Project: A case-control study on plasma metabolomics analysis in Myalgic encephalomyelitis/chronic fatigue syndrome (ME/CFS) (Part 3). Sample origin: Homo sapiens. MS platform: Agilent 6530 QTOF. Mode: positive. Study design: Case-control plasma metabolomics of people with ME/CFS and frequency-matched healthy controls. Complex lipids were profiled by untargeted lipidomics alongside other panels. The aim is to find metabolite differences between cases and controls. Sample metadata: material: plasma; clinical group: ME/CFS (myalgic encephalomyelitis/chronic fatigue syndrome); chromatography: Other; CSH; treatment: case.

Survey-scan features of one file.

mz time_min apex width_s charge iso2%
242.121 6.62 4.0e3 26 - -
300.146 6.63 5.5e3 10 - -
381.282 6.63 2.8e3 5 - -
256.820 6.63 2.5e3 11 - -
426.199 6.63 5.4e3 26 - -
250.987 6.63 3.1e3 15 - -
238.209 6.63 2.9e3 24 - -
136.065 6.63 2.8e3 5 - -
258.102 6.63 2.7e3 6 - -
352.108 6.63 2.7e3 15 - -
338.092 6.65 6.3e3 26 - -
138.906 6.65 4.0e3 19 - -
464.381 6.65 3.7e3 5 - -
242.120 6.65 3.5e3 10 - -
166.100 6.65 2.9e3 5 - -
369.352 6.65 2.7e3 5 - -
748.044 6.65 2.5e3 6 - -
228.108 6.66 3.6e3 4 - -
214.088 6.66 2.8e3 16 - -
775.645 6.67 3.0e3 12 - -
766.567 6.67 3.0e3 4 - -
302.145 6.67 3.6e3 8 - -
850.668 6.68 9.9e3 10 - -
802.670 6.68 2.4e3 4 - -
153.135 6.69 3.1e3 5 - -
535.911 6.70 4.8e3 86 - -
1146.325 6.70 4.4e3 4 1 96
230.139 6.70 4.0e3 12 - -
714.593 6.70 3.6e3 4 - -
770.657 6.70 2.4e3 5 - -
159.028 6.70 2.3e3 3 - -
344.225 6.70 2.3e3 8 - -
824.652 6.71 7.9e3 8 1 -
195.122 6.71 5.7e3 9 - -
878.674 6.71 4.8e3 7 - -
258.098 6.71 3.5e3 5 - -
219.203 6.71 2.5e3 4 - -
938.546 6.72 9.7e3 3 1 67
998.500 6.72 3.5e3 3 1 -
302.149 6.72 2.8e3 5 - -
801.677 6.72 2.8e3 5 - -
652.676 6.72 2.3e3 4 - -
851.667 6.72 6.5e3 11 - -
919.642 6.72 3.8e3 15 - -
780.590 6.72 3.8e3 7 1 -
766.584 6.72 2.2e3 13 - -
752.567 6.73 3.4e3 10 - -
664.457 6.73 3.1e3 19 - -
837.670 6.73 3.1e3 9 - -
730.576 6.73 2.7e3 8 - -
1011.539 6.73 2.3e3 7 - -
800.655 6.74 4.8e3 7 - -
1317.491 6.74 3.8e3 6 1 -
281.165 6.74 2.2e3 3 - -
178.120 6.75 3.5e3 4 - -
162.114 6.75 2.9e3 5 - -
951.582 6.75 2.7e3 11 1 -
786.611 6.75 2.6e3 6 - -
367.266 6.76 9.3e3 90 1 -
893.624 6.76 8.4e3 11 1 38
920.637 6.76 3.5e3 7 - -
1315.495 6.76 3.4e3 6 1 -
219.205 6.76 2.4e3 32 - -
810.652 6.77 7.9e3 7 - -
826.669 6.77 5.9e3 7 1 -
867.609 6.77 3.8e3 7 - -
606.973 6.77 2.9e3 14 - -
531.474 6.77 2.9e3 5 - -
1289.477 6.77 2.6e3 7 - -
553.458 6.77 3.5e3 6 - -
801.664 6.77 2.8e3 8 - -
159.030 6.77 2.6e3 4 - -
419.345 6.77 2.6e3 3 - -
475.413 6.78 8.4e3 5 1 -
228.106 6.78 4.1e3 17 - -
480.393 6.78 3.9e3 19 - -
419.352 6.78 3.0e3 4 - -
1291.470 6.78 2.7e3 7 1 45
381.284 6.79 3.0e3 11 - -
953.581 6.79 3.0e3 6 - -
811.657 6.79 2.8e3 11 - -
868.609 6.79 2.5e3 9 - -
786.599 6.79 2.4e3 4 - -
869.609 6.79 2.3e3 7 - -
817.673 6.80 4.0e3 4 - -
758.576 6.80 2.4e3 9 - -
352.249 6.81 3.7e3 19 - -
199.173 6.81 3.0e3 4 - -
166.100 6.81 2.7e3 6 - -
878.668 6.81 2.7e3 3 - -
791.643 6.82 3.4e3 6 - -
242.123 6.82 3.4e3 8 - -
368.425 6.82 2.3e3 15 - -
275.276 6.82 3.6e3 54 - -
566.943 6.82 3.3e3 13 - -
760.598 6.82 2.4e3 18 - -
205.189 6.83 4.7e3 18 - -
912.536 6.83 4.1e3 8 1 -
839.701 6.83 4.0e3 6 - -
302.143 6.83 3.3e3 10 - -
664.465 6.83 2.5e3 9 - -
840.691 6.83 2.3e3 7 - -
998.501 6.83 2.2e3 11 - -
851.646 6.84 4.7e3 5 - -
817.660 6.84 4.7e3 5 - -
914.532 6.84 4.6e3 6 1 -
178.123 6.84 3.7e3 8 - -
642.596 6.84 2.6e3 6 1 -
138.119 6.84 2.4e3 4 - -
852.673 6.85 4.2e3 10 - -
628.584 6.85 2.7e3 7 - -
656.617 6.86 6.1e3 7 - -
136.069 6.86 3.2e3 3 - -
254.241 6.86 2.6e3 10 - -
778.594 6.86 2.5e3 17 - -
586.539 6.87 6.4e3 6 1 -
283.260 6.87 2.5e3 25 - -
670.632 6.87 8.7e3 6 1 -
165.112 6.87 3.7e3 4 - -
614.550 6.87 3.2e3 3 - -
269.247 6.87 3.0e3 5 - -
878.655 6.87 2.9e3 4 - -
853.684 6.87 2.8e3 7 - -
752.572 6.88 3.4e3 7 - -
200.075 6.88 2.7e3 6 - -
551.503 6.89 3.8e3 7 - -
544.923 6.90 2.5e3 8 - -
668.619 6.91 6.3e3 5 1 -
303.307 6.91 4.7e3 72 - -
878.666 6.91 2.9e3 4 - -
300.147 6.92 8.1e3 11 - -
655.602 6.92 2.3e3 7 - -
577.520 6.92 6.1e3 5 1 -
413.266 6.92 4.1e3 30 - -
230.140 6.93 4.2e3 17 - -
617.511 6.94 5.9e3 5 - -
254.244 6.94 2.9e3 7 - -
198.862 6.94 2.5e3 6 - -
596.596 6.95 7.0e3 6 1 -
654.600 6.95 5.6e3 5 - -
165.115 6.95 3.8e3 3 - -
551.928 6.95 3.2e3 17 2 -
533.904 6.95 2.8e3 7 - -
254.822 6.96 2.9e3 11 - -
742.618 6.96 2.5e3 16 - -
338.339 6.96 2.2e3 5 - -
300.288 6.97 4.7e3 15 - -
765.579 6.97 6.0e3 134 - -
166.104 6.97 2.9e3 8 - -
680.615 6.98 6.9e3 5 - -
694.633 6.98 6.3e3 6 1 -
832.664 6.99 4.9e3 6 1 -
603.534 6.99 4.6e3 6 1 -
199.173 6.99 3.1e3 10 - -
643.528 7.00 7.6e3 6 1 -
752.565 7.00 3.3e3 16 - -
810.680 7.01 9.2e3 6 1 26
816.697 7.01 7.0e3 7 1 -
594.578 7.01 4.0e3 6 - -
724.677 7.01 3.1e3 4 - -
789.682 7.02 5.4e3 8 1 38
806.646 7.02 5.1e3 7 1 -
166.098 7.02 2.4e3 6 - -
766.619 7.02 3.3e3 4 - -
578.655 7.02 2.9e3 7 - -
153.136 7.03 4.0e3 17 - -
228.105 7.03 3.8e3 16 - -
595.582 7.03 2.5e3 5 - -
165.111 7.04 4.6e3 5 - -
464.375 7.04 3.9e3 20 - -
258.097 7.05 3.0e3 3 - -
250.987 7.05 3.0e3 15 - -
411.181 7.05 2.4e3 6 - -
254.239 7.06 3.2e3 9 - -
480.394 7.06 2.9e3 15 - -
903.704 7.07 3.1e3 7 - -
548.926 7.07 2.4e3 6 - -
153.134 7.07 3.4e3 2 - -
664.590 7.08 2.5e3 6 - -
646.612 7.09 6.0e3 6 1 -
926.549 7.09 6.0e3 7 - -
566.947 7.09 3.6e3 8 - -
283.264 7.09 2.6e3 7 - -
352.108 7.09 2.4e3 20 - -
902.697 7.10 4.9e3 7 - -
865.655 7.10 4.5e3 9 1 25
352.250 7.10 3.8e3 4 - -
787.660 7.10 3.0e3 6 - -
196.865 7.10 2.4e3 27 - -
907.644 7.11 2.8e3 7 - -
136.066 7.11 2.7e3 3 - -
928.550 7.11 4.2e3 7 1 -
239.146 7.11 3.2e3 5 - -
252.228 7.11 3.0e3 5 - -
254.244 7.12 2.6e3 3 - -
390.281 7.12 2.4e3 5 - -
620.596 7.13 4.1e3 6 - -
413.266 7.13 3.9e3 25 - -
302.144 7.13 3.4e3 15 - -
369.346 7.13 2.2e3 8 - -
300.146 7.14 5.5e3 5 - -
823.666 7.14 4.8e3 7 - -
927.552 7.14 3.2e3 7 - -
219.205 7.14 2.9e3 3 - -
352.105 7.14 2.9e3 4 - -
159.032 7.14 2.5e3 10 - -
255.235 7.15 7.4e3 69 - -
1220.342 7.16 2.9e3 4 - -
256.821 7.16 2.8e3 29 - -
381.286 7.16 2.5e3 16 - -
876.681 7.16 3.4e3 7 - -
592.945 7.16 2.7e3 12 - -
167.150 7.16 2.4e3 6 - -
283.258 7.16 2.3e3 7 - -
1221.342 7.17 3.7e3 5 - -
205.188 7.17 3.5e3 65 - -
566.939 7.17 2.7e3 2 - -
236.166 7.18 8.5e3 16 - -
1222.341 7.19 4.6e3 4 1 -
178.121 7.19 3.4e3 19 - -
748.036 7.19 2.6e3 11 - -
544.921 7.19 2.3e3 22 - -
411.181 7.19 2.3e3 10 - -
352.247 7.20 3.4e3 7 - -
238.208 7.20 2.4e3 13 - -
272.259 7.21 3.0e3 4 - -
252.224 7.21 2.5e3 4 - -
436.332 7.21 3.1e3 12 - -
680.703 7.23 6.9e3 6 - -
300.144 7.23 5.7e3 7 - -
195.122 7.24 6.5e3 69 - -
300.149 7.24 6.1e3 8 - -
258.097 7.24 3.1e3 17 - -
695.712 7.24 2.5e3 5 - -
593.597 7.25 5.2e3 5 1 -
464.377 7.25 4.0e3 14 1 -
206.091 7.25 3.0e3 7 - -
828.697 7.25 2.6e3 8 - -
411.187 7.25 2.2e3 13 - -
426.200 7.26 6.1e3 31 - -
352.107 7.26 3.2e3 13 - -
369.351 7.26 2.7e3 4 - -
766.581 7.26 2.3e3 12 1 -
368.426 7.26 2.3e3 13 - -
694.714 7.27 3.6e3 6 - -
681.705 7.27 3.3e3 7 1 -
778.599 7.27 2.6e3 20 - -
254.823 7.27 2.5e3 25 - -
352.245 7.28 3.6e3 2 - -
283.263 7.29 2.9e3 6 - -
493.406 7.30 5.6e3 17 - -
302.144 7.30 4.1e3 8 - -
228.106 7.30 3.7e3 3 - -
198.861 7.30 2.9e3 7 - -
214.093 7.30 2.5e3 17 - -
252.226 7.31 2.9e3 19 - -
200.075 7.31 3.8e3 30 - -
242.123 7.31 3.3e3 7 - -
269.250 7.31 3.2e3 24 - -
136.066 7.32 3.3e3 3 - -
238.211 7.32 3.0e3 6 - -
454.232 7.32 2.4e3 7 - -
187.060 7.33 9.4e3 101 - -
852.684 7.34 4.9e3 8 1 -
230.140 7.34 4.7e3 19 - -
165.112 7.34 2.8e3 16 - -
798.680 7.35 6.8e3 7 1 -
138.906 7.35 3.4e3 30 - -
566.950 7.35 3.0e3 4 - -
820.670 7.35 2.7e3 8 1 -
242.121 7.36 4.2e3 28 - -
390.289 7.36 2.5e3 4 - -
228.103 7.37 4.2e3 6 - -
559.949 7.37 3.8e3 23 - -
551.928 7.38 3.8e3 25 - -
250.987 7.39 3.9e3 14 - -
206.088 7.39 3.7e3 10 - -
778.596 7.39 3.0e3 4 - -
275.276 7.40 3.8e3 8 - -
841.715 7.40 3.0e3 7 - -
752.565 7.41 2.7e3 20 - -
242.225 7.41 5.2e3 70 - -
352.247 7.41 3.2e3 5 - -
664.456 7.41 3.1e3 36 - -
854.697 7.42 3.7e3 9 - -
860.246 7.42 2.7e3 4 - -
283.258 7.42 2.2e3 3 - -
940.563 7.43 8.1e3 7 1 75
250.990 7.43 2.6e3 3 - -
381.279 7.43 2.4e3 4 - -
837.683 7.44 8.2e3 7 1 -
752.574 7.44 3.4e3 3 - -
199.174 7.44 3.3e3 19 - -
859.252 7.44 3.2e3 5 1 -
548.925 7.44 3.2e3 10 - -
178.120 7.44 3.0e3 12 - -
921.663 7.44 3.0e3 7 - -
879.674 7.45 8.1e3 8 - -
634.610 7.45 4.6e3 5 - -
895.639 7.46 3.5e3 6 1 51
413.270 7.46 3.3e3 3 - -
136.070 7.46 2.4e3 5 - -
300.149 7.46 5.7e3 25 - -
228.110 7.46 3.6e3 3 - -
943.563 7.46 2.9e3 8 1 -
533.906 7.46 2.7e3 7 - -
953.599 7.46 2.3e3 6 - -
828.686 7.46 2.3e3 9 - -
861.248 7.46 2.3e3 5 - -
880.679 7.47 4.2e3 8 1 -
219.205 7.47 2.6e3 8 - -
238.207 7.49 2.6e3 4 - -
258.104 7.50 2.9e3 3 - -
606.974 7.50 2.8e3 37 - -
267.255 7.51 6.9e3 139 - -
670.630 7.51 2.8e3 6 1 -
250.985 7.51 2.4e3 2 - -
411.184 7.51 2.4e3 4 - -
792.631 7.51 2.4e3 7 - -
134.099 7.51 2.3e3 6 - -
281.166 7.51 2.3e3 7 - -
524.881 7.51 2.3e3 4 - -
390.285 7.51 2.2e3 16 - -
656.612 7.51 3.0e3 6 - -
748.041 7.51 2.7e3 21 - -
766.635 7.51 2.7e3 4 - -
178.123 7.52 3.1e3 6 - -
238.203 7.52 2.6e3 4 - -
748.034 7.52 2.5e3 4 - -
698.663 7.53 8.3e3 5 1 -
579.533 7.53 4.9e3 5 - -
615.569 7.53 3.2e3 6 - -
684.649 7.54 4.8e3 6 1 -
302.144 7.54 3.7e3 18 - -
214.089 7.54 3.1e3 3 - -
480.393 7.55 2.9e3 28 - -
614.570 7.55 7.9e3 6 - -
641.586 7.55 4.1e3 7 - -
230.142 7.55 3.7e3 7 - -
194.117 7.57 6.8e3 42 - -
254.240 7.57 2.9e3 5 - -
752.564 7.57 2.6e3 15 - -
664.462 7.58 3.0e3 11 - -
532.905 7.58 2.8e3 4 - -
792.608 7.59 3.8e3 9 - -
165.112 7.59 2.7e3 12 - -
957.534 7.60 2.7e3 6 - -
724.676 7.60 2.6e3 4 1 -
520.885 7.60 3.1e3 33 - -
1295.361 7.60 3.0e3 5 - -
870.427 7.60 2.5e3 4 - -
323.195 7.60 2.3e3 5 - -
275.276 7.61 3.3e3 20 - -
640.590 7.61 3.2e3 8 - -
1297.357 7.61 2.8e3 4 - -
352.113 7.61 2.3e3 6 - -
140.904 7.61 2.2e3 10 - -
238.210 7.62 3.4e3 21 - -
166.102 7.62 2.8e3 5 - -
606.974 7.63 2.6e3 14 - -
830.715 7.63 2.5e3 13 - -
735.730 7.64 3.6e3 6 1 -
254.823 7.64 3.3e3 6 - -
1296.354 7.64 3.2e3 4 - -
806.624 7.64 3.1e3 4 - -
592.948 7.64 2.9e3 4 - -
793.616 7.64 2.6e3 7 - -
198.861 7.64 2.5e3 29 - -
817.717 7.65 2.3e3 6 - -
258.098 7.65 2.8e3 2 - -
411.184 7.65 2.5e3 17 - -
605.607 7.66 3.8e3 5 - -
709.716 7.66 3.4e3 6 - -
692.662 7.66 3.4e3 5 - -
723.732 7.66 2.5e3 6 - -
125.985 7.66 2.2e3 14 - -
834.684 7.67 4.8e3 5 1 -
242.224 7.67 4.8e3 26 - -
413.267 7.67 3.7e3 18 - -
749.746 7.67 2.7e3 8 - -
134.099 7.67 2.5e3 9 - -
630.616 7.68 7.0e3 5 1 -
435.320 7.68 5.8e3 54 - -
464.377 7.68 3.6e3 23 - -
219.207 7.68 2.5e3 7 - -
604.599 7.69 5.0e3 8 - -
644.592 7.69 2.4e3 4 - -
214.086 7.69 2.3e3 5 - -
230.139 7.70 4.3e3 25 - -
254.240 7.70 3.3e3 3 - -
256.819 7.70 2.4e3 4 - -
666.644 7.70 4.1e3 3 1 -
924.015 7.70 2.9e3 23 - -
592.955 7.70 2.7e3 4 - -
544.924 7.70 2.3e3 4 - -
624.628 7.71 4.6e3 6 1 -
550.626 7.71 3.8e3 5 - -
136.066 7.71 2.5e3 6 - -
122.063 7.72 1.0e4 7 - -
698.645 7.72 3.7e3 6 - -
